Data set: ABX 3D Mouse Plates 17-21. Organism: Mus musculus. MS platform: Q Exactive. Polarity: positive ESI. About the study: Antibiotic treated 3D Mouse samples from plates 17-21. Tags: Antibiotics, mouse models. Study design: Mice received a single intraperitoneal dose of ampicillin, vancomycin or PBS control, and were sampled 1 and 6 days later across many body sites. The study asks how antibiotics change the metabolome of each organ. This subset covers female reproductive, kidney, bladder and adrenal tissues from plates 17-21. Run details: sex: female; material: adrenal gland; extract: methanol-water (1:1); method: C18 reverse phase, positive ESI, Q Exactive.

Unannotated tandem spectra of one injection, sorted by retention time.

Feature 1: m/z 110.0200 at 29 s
mz: 96.009, int: 85
mz: 90.948, int: 60
mz: 88.004, int: 57
mz: 87.004, int: 1000
mz: 86.007, int: 36
mz: 77.999, int: 172
mz: 72.937, int: 75
mz: 69.934, int: 98

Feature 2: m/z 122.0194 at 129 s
mz: 122.019, int: 1000
mz: 120.024, int: 9
mz: 116.966, int: 34
mz: 107.073, int: 14
mz: 104.009, int: 16
mz: 99.003, int: 57
mz: 97.008, int: 212
mz: 95.049, int: 8
mz: 84.960, int: 36
mz: 80.945, int: 8
mz: 80.930, int: 9
mz: 79.018, int: 18
mz: 78.997, int: 48
mz: 72.937, int: 11
mz: 66.095, int: 6
mz: 62.930, int: 10
mz: 60.987, int: 10

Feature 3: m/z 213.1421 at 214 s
mz: 213.142, int: 1000
mz: 195.132, int: 243
mz: 179.101, int: 74
mz: 154.149, int: 62
mz: 145.044, int: 345
mz: 129.049, int: 396
mz: 123.133, int: 71
mz: 79.082, int: 72
mz: 58.026, int: 52

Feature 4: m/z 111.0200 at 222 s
mz: 98.008, int: 40
mz: 97.010, int: 432
mz: 93.070, int: 29
mz: 89.002, int: 182
mz: 88.969, int: 257
mz: 88.952, int: 143
mz: 88.004, int: 1000
mz: 87.004, int: 357
mz: 83.049, int: 26
mz: 77.999, int: 46
mz: 72.938, int: 36
mz: 70.958, int: 671
mz: 70.942, int: 314
mz: 69.934, int: 336
mz: 68.963, int: 30
mz: 56.965, int: 31
mz: 55.935, int: 40
mz: 55.055, int: 41
mz: 55.018, int: 32

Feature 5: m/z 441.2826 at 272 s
mz: 441.285, int: 1000
mz: 353.159, int: 114
mz: 341.193, int: 14
mz: 324.154, int: 16
mz: 323.147, int: 244
mz: 296.154, int: 14
mz: 269.135, int: 119
mz: 267.120, int: 18
mz: 255.120, int: 20
mz: 221.116, int: 18
mz: 188.030, int: 16
mz: 169.048, int: 85
mz: 101.120, int: 15
mz: 97.026, int: 21
mz: 96.018, int: 60
mz: 84.008, int: 12
mz: 67.899, int: 12

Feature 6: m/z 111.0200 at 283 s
mz: 98.007, int: 88
mz: 97.010, int: 439
mz: 96.010, int: 42
mz: 90.948, int: 37
mz: 89.002, int: 190
mz: 88.969, int: 145
mz: 88.953, int: 129
mz: 88.004, int: 1000
mz: 87.004, int: 562
mz: 77.999, int: 78
mz: 72.938, int: 38
mz: 70.958, int: 479
mz: 70.942, int: 322
mz: 69.934, int: 249
mz: 55.935, int: 61

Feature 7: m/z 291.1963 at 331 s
mz: 291.194, int: 1000
mz: 273.186, int: 186
mz: 245.190, int: 51
mz: 198.806, int: 49
mz: 163.112, int: 79
mz: 154.189, int: 53
mz: 135.081, int: 103
mz: 133.066, int: 48
mz: 131.087, int: 43
mz: 121.102, int: 49
mz: 119.086, int: 79
mz: 107.086, int: 65
mz: 105.070, int: 50
mz: 95.086, int: 62
mz: 93.987, int: 41
mz: 93.070, int: 59
mz: 85.961, int: 42
mz: 79.055, int: 67
mz: 69.070, int: 46

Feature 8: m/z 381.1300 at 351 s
mz: 381.131, int: 1000
mz: 351.256, int: 19
mz: 293.135, int: 84
mz: 245.046, int: 32
mz: 242.973, int: 19
mz: 209.115, int: 99
mz: 191.961, int: 17
mz: 114.009, int: 19
mz: 55.935, int: 19
mz: 50.965, int: 15

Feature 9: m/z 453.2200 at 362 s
mz: 407.211, int: 50
mz: 369.197, int: 186
mz: 352.189, int: 66
mz: 351.185, int: 1000
mz: 333.174, int: 585
mz: 313.274, int: 111
mz: 262.050, int: 49
mz: 247.086, int: 68
mz: 236.887, int: 49
mz: 229.076, int: 248
mz: 228.771, int: 58
mz: 222.805, int: 46
mz: 206.961, int: 47
mz: 151.997, int: 44
mz: 76.961, int: 41
mz: 53.905, int: 42

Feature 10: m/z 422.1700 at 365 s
mz: 367.157, int: 700
mz: 349.146, int: 1000
mz: 348.141, int: 264
mz: 271.064, int: 64
mz: 90.948, int: 51
mz: 85.029, int: 67
mz: 72.937, int: 49
mz: 71.930, int: 33
mz: 55.935, int: 46

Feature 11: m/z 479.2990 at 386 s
mz: 479.297, int: 1000
mz: 455.019, int: 53
mz: 391.248, int: 106
mz: 335.219, int: 302
mz: 267.996, int: 50
mz: 227.987, int: 53
mz: 169.017, int: 50
mz: 134.991, int: 47
mz: 86.096, int: 205

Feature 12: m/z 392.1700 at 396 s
mz: 369.198, int: 330
mz: 369.159, int: 1000
mz: 351.187, int: 557
mz: 351.148, int: 918
mz: 309.101, int: 137
mz: 295.086, int: 144
mz: 270.110, int: 78
mz: 247.087, int: 93
mz: 229.076, int: 178
mz: 225.773, int: 80
mz: 213.043, int: 104
mz: 199.027, int: 176
mz: 195.032, int: 120
mz: 189.007, int: 445
mz: 185.011, int: 152
mz: 181.053, int: 117
mz: 174.991, int: 387
mz: 173.011, int: 107
mz: 170.998, int: 92
mz: 162.815, int: 85
mz: 157.017, int: 179
mz: 73.995, int: 71
mz: 72.938, int: 67
mz: 61.890, int: 65

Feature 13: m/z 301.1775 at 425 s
mz: 301.177, int: 1000
mz: 245.033, int: 319
mz: 231.017, int: 86
mz: 214.008, int: 61
mz: 189.006, int: 57
mz: 163.811, int: 51
mz: 146.911, int: 63
mz: 103.057, int: 57
mz: 85.940, int: 57
mz: 59.052, int: 45
mz: 58.000, int: 46

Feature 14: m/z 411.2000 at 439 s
mz: 411.204, int: 1000
mz: 409.190, int: 280
mz: 383.211, int: 241
mz: 337.170, int: 270
mz: 336.170, int: 901
mz: 334.152, int: 221
mz: 271.048, int: 326
mz: 257.033, int: 550
mz: 245.032, int: 217
mz: 243.052, int: 245
mz: 243.016, int: 743
mz: 231.017, int: 271
mz: 229.037, int: 615
mz: 229.002, int: 352
mz: 223.100, int: 209
mz: 215.022, int: 757
mz: 209.084, int: 238
mz: 203.021, int: 344
mz: 201.006, int: 511
mz: 199.027, int: 278
mz: 195.068, int: 507
mz: 193.052, int: 225
mz: 189.006, int: 555
mz: 185.011, int: 535
mz: 183.032, int: 240
mz: 181.052, int: 509
mz: 174.990, int: 350
mz: 171.032, int: 409
mz: 169.016, int: 240
mz: 167.037, int: 499
mz: 157.016, int: 709
mz: 153.021, int: 402
mz: 145.016, int: 287
mz: 143.000, int: 434
mz: 140.984, int: 330
mz: 131.000, int: 433

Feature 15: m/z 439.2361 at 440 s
mz: 393.233, int: 120
mz: 360.226, int: 24
mz: 338.210, int: 83
mz: 337.205, int: 999
mz: 320.197, int: 77
mz: 319.195, int: 1000
mz: 113.000, int: 22

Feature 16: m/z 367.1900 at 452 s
mz: 344.175, int: 96
mz: 339.169, int: 214
mz: 326.162, int: 69
mz: 321.158, int: 677
mz: 304.150, int: 87
mz: 303.147, int: 1000
mz: 302.150, int: 33
mz: 285.136, int: 140
mz: 213.042, int: 73
mz: 203.022, int: 167
mz: 201.042, int: 51
mz: 199.027, int: 95
mz: 191.022, int: 160
mz: 189.006, int: 588
mz: 187.026, int: 158
mz: 185.011, int: 165
mz: 181.053, int: 212
mz: 177.006, int: 387
mz: 174.990, int: 562
mz: 173.011, int: 584
mz: 171.031, int: 33
mz: 170.995, int: 145
mz: 169.053, int: 33
mz: 167.037, int: 80
mz: 159.032, int: 49
mz: 158.995, int: 297
mz: 157.016, int: 122
mz: 155.037, int: 63
mz: 153.021, int: 72
mz: 145.016, int: 219
mz: 143.000, int: 106
mz: 140.001, int: 88
mz: 131.000, int: 215
mz: 116.985, int: 234
mz: 116.972, int: 410
mz: 115.964, int: 35

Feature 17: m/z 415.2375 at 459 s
mz: 372.752, int: 31
mz: 331.215, int: 434
mz: 313.205, int: 1000
mz: 295.196, int: 179
mz: 272.971, int: 31
mz: 255.161, int: 32
mz: 131.002, int: 35

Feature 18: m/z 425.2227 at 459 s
mz: 347.190, int: 204
mz: 342.152, int: 106
mz: 329.178, int: 513
mz: 309.152, int: 77
mz: 308.145, int: 69
mz: 270.090, int: 74
mz: 186.947, int: 890
mz: 184.951, int: 108
mz: 168.981, int: 69
mz: 168.789, int: 52
mz: 155.987, int: 84
mz: 151.977, int: 452
mz: 146.974, int: 338
mz: 136.953, int: 91
mz: 133.966, int: 70
mz: 131.987, int: 204
mz: 129.971, int: 105
mz: 128.964, int: 230
mz: 123.946, int: 99
mz: 113.977, int: 91
mz: 107.951, int: 57
mz: 105.935, int: 107
mz: 102.948, int: 67
mz: 90.948, int: 847
mz: 89.940, int: 122
mz: 72.938, int: 543
mz: 71.930, int: 463
mz: 70.958, int: 54
mz: 67.055, int: 52
mz: 58.956, int: 41
mz: 55.935, int: 1000
mz: 54.009, int: 39

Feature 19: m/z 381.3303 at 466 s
mz: 381.330, int: 1000
mz: 318.276, int: 35
mz: 200.147, int: 29
mz: 145.043, int: 228
mz: 142.049, int: 30
mz: 129.048, int: 222
mz: 106.927, int: 31
mz: 81.070, int: 40
mz: 52.900, int: 27

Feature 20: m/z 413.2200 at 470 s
mz: 413.221, int: 793
mz: 411.205, int: 137
mz: 371.172, int: 156
mz: 356.197, int: 137
mz: 338.185, int: 174
mz: 287.079, int: 197
mz: 273.063, int: 360
mz: 259.048, int: 789
mz: 245.032, int: 1000
mz: 241.038, int: 199
mz: 237.115, int: 140
mz: 233.084, int: 120
mz: 233.032, int: 111
mz: 231.017, int: 530
mz: 223.099, int: 157
mz: 217.037, int: 219
mz: 209.084, int: 124
mz: 205.001, int: 198
mz: 203.022, int: 234
mz: 199.027, int: 136
mz: 195.068, int: 253
mz: 189.006, int: 341
mz: 186.991, int: 118
mz: 185.011, int: 230
mz: 181.052, int: 278
mz: 174.990, int: 117
mz: 171.032, int: 205
mz: 170.995, int: 148
mz: 167.037, int: 208
mz: 166.985, int: 325
mz: 157.016, int: 274
mz: 153.021, int: 138
mz: 145.016, int: 153
mz: 143.000, int: 142
mz: 131.000, int: 328
mz: 116.985, int: 114

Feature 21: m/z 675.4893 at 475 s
mz: 600.602, int: 56
mz: 592.322, int: 55
mz: 548.003, int: 69
mz: 491.419, int: 52
mz: 485.557, int: 54
mz: 395.249, int: 118
mz: 339.221, int: 786
mz: 338.211, int: 68
mz: 337.206, int: 945
mz: 321.211, int: 302
mz: 319.195, int: 1000
mz: 245.034, int: 56
mz: 184.074, int: 66
mz: 145.931, int: 63

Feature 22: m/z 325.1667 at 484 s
mz: 279.906, int: 167
mz: 278.143, int: 54
mz: 270.252, int: 54
mz: 261.896, int: 1000
mz: 243.886, int: 86
mz: 238.879, int: 188
mz: 233.900, int: 403
mz: 189.005, int: 167
mz: 185.012, int: 71
mz: 174.990, int: 64
mz: 140.982, int: 41
mz: 119.874, int: 40
mz: 116.972, int: 75
mz: 115.964, int: 71
mz: 82.984, int: 42
mz: 55.914, int: 42
mz: 54.971, int: 34

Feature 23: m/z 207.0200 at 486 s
mz: 184.002, int: 112
mz: 165.991, int: 63
mz: 156.991, int: 30
mz: 133.975, int: 290
mz: 116.972, int: 57
mz: 115.964, int: 1000

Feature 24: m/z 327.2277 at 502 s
mz: 327.227, int: 1000
mz: 318.816, int: 47
mz: 263.890, int: 203
mz: 240.876, int: 51
mz: 235.896, int: 181
mz: 132.838, int: 41
mz: 116.972, int: 51

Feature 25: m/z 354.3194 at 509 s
mz: 346.026, int: 75
mz: 331.303, int: 398
mz: 313.293, int: 167
mz: 135.084, int: 82
mz: 131.089, int: 772
mz: 117.073, int: 580
mz: 116.038, int: 77
mz: 107.052, int: 105
mz: 95.016, int: 1000
mz: 93.037, int: 627
mz: 79.021, int: 254
mz: 77.006, int: 426
mz: 75.027, int: 396
mz: 71.086, int: 157
mz: 61.011, int: 615
mz: 52.946, int: 54
mz: 51.996, int: 58

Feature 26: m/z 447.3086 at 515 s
mz: 447.308, int: 1000
mz: 222.081, int: 24
mz: 184.074, int: 118
mz: 154.047, int: 24

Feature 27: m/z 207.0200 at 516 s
mz: 184.002, int: 123
mz: 165.991, int: 64
mz: 156.991, int: 29
mz: 133.975, int: 306
mz: 116.972, int: 49
mz: 115.964, int: 1000
mz: 113.964, int: 34

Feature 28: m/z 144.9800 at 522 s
mz: 144.982, int: 31
mz: 121.966, int: 1000
mz: 120.965, int: 48
mz: 103.956, int: 108
mz: 62.930, int: 203

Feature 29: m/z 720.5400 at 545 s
mz: 341.307, int: 366
mz: 282.278, int: 458
mz: 184.074, int: 1000
mz: 88.879, int: 51
mz: 86.097, int: 60
mz: 69.022, int: 50
mz: 58.925, int: 46
mz: 57.071, int: 59

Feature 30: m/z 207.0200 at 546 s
mz: 184.002, int: 113
mz: 165.991, int: 54
mz: 156.991, int: 24
mz: 133.975, int: 259
mz: 116.972, int: 49
mz: 115.964, int: 1000
mz: 113.964, int: 46
